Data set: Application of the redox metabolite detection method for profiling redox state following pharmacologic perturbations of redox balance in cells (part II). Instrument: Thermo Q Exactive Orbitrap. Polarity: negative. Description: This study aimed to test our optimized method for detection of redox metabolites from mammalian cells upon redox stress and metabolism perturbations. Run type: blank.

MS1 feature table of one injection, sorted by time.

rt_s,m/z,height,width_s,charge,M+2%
420,299.099,1.9e4,9,-,-
420,243.124,1.6e4,12,-,-
420,314.900,1.5e4,9,-,-
420,500.815,1.5e4,11,-,-
423,224.083,3.4e4,24,-,-
423,122.036,3.4e4,46,-,-
423,132.868,3.4e4,39,-,-
423,126.031,2.4e4,15,-,-
423,265.164,2.0e4,8,-,-
423,167.108,1.8e4,20,-,-
423,456.835,1.6e4,7,-,-
423,105.056,1.5e4,9,-,-
425,244.986,2.1e4,8,-,-
425,298.047,2.1e4,28,-,-
425,172.970,1.7e4,15,-,-
425,235.182,1.7e4,9,-,-
425,136.052,1.6e4,15,-,-
425,406.903,1.5e4,22,-,-
425,396.027,1.5e4,9,-,-
427,82.030,2.4e4,28,-,-
427,163.077,2.0e4,15,-,-
427,260.929,1.9e4,14,-,-
427,172.106,1.8e4,11,-,-
427,517.923,1.7e4,9,-,-
427,226.181,1.6e4,11,-,-
427,293.196,1.5e4,7,-,-
429,211.134,2.8e4,33,-,-
429,173.118,2.6e4,17,-,-
429,234.150,2.1e4,9,-,-
429,464.991,2.0e4,13,-,-
429,166.062,2.0e4,31,-,-
429,92.025,1.9e4,17,-,-
429,223.077,1.8e4,15,-,-
429,138.944,1.5e4,11,-,-
429,254.221,1.5e4,7,-,-
430,283.256,1.5e4,11,-,-
431,145.014,2.5e4,68,-,-
431,116.035,2.4e4,20,-,-
431,114.056,2.3e4,66,-,-
431,107.025,2.3e4,15,-,-
431,166.041,2.3e4,24,-,-
431,377.143,2.0e4,9,-,-
434,131.036,2.8e4,9,-,-
434,225.150,2.1e4,5,-,-
434,213.078,2.0e4,9,-,-
434,151.051,1.9e4,13,-,-
434,125.097,1.7e4,13,-,-
434,333.880,1.5e4,7,-,-
434,124.040,1.5e4,11,-,-
434,456.835,1.5e4,21,-,-
436,125.061,2.7e4,13,-,-
436,238.889,2.2e4,11,-,-
436,93.019,2.1e4,20,-,-
436,141.056,2.0e4,13,-,-
436,242.928,1.5e4,7,-,-
436,262.153,1.5e4,7,-,-
438,112.986,3.2e4,26,-,-
438,155.072,2.9e4,118,-,-
438,207.103,2.9e4,46,-,-
438,136.040,2.6e4,46,-,-
438,149.061,2.3e4,26,-,-
438,300.894,2.0e4,9,-,-
438,501.946,1.9e4,9,-,-
438,134.036,1.7e4,9,-,-
438,316.141,1.5e4,9,-,-
438,292.898,1.4e4,17,-,-
440,99.045,3.5e4,127,-,-
440,524.831,2.6e4,9,-,-
440,114.020,2.5e4,83,-,-
440,196.025,2.4e4,17,-,-
440,250.921,2.0e4,13,-,-
440,221.082,1.9e4,20,-,-
440,259.920,1.8e4,7,-,-
440,183.139,1.7e4,20,-,-
440,120.997,1.7e4,17,-,-
442,131.036,3.3e4,15,-,-
442,234.158,3.1e4,7,-,-
442,156.067,2.5e4,20,-,-
442,291.895,2.1e4,10,-,-
442,173.118,2.0e4,11,-,-
442,172.106,1.8e4,11,-,-
442,172.970,1.7e4,9,-,-
442,315.056,1.7e4,9,-,-
442,133.945,1.7e4,15,-,-
442,275.013,1.6e4,11,-,-
442,259.107,1.5e4,7,-,-
442,293.196,1.5e4,7,-,-
442,517.922,1.5e4,7,-,-
444,194.082,2.8e4,22,-,-
444,124.040,2.7e4,17,-,-
444,131.071,2.4e4,68,-,-
444,213.143,2.3e4,15,-,-
444,254.919,2.2e4,23,-,-
444,136.052,1.9e4,15,-,-
444,251.166,1.8e4,9,-,-
444,355.098,1.7e4,22,-,-
444,280.898,1.5e4,7,-,-
444,242.221,1.4e4,7,-,-
446,393.958,1.7e4,11,-,-
447,224.916,2.8e4,9,-,-
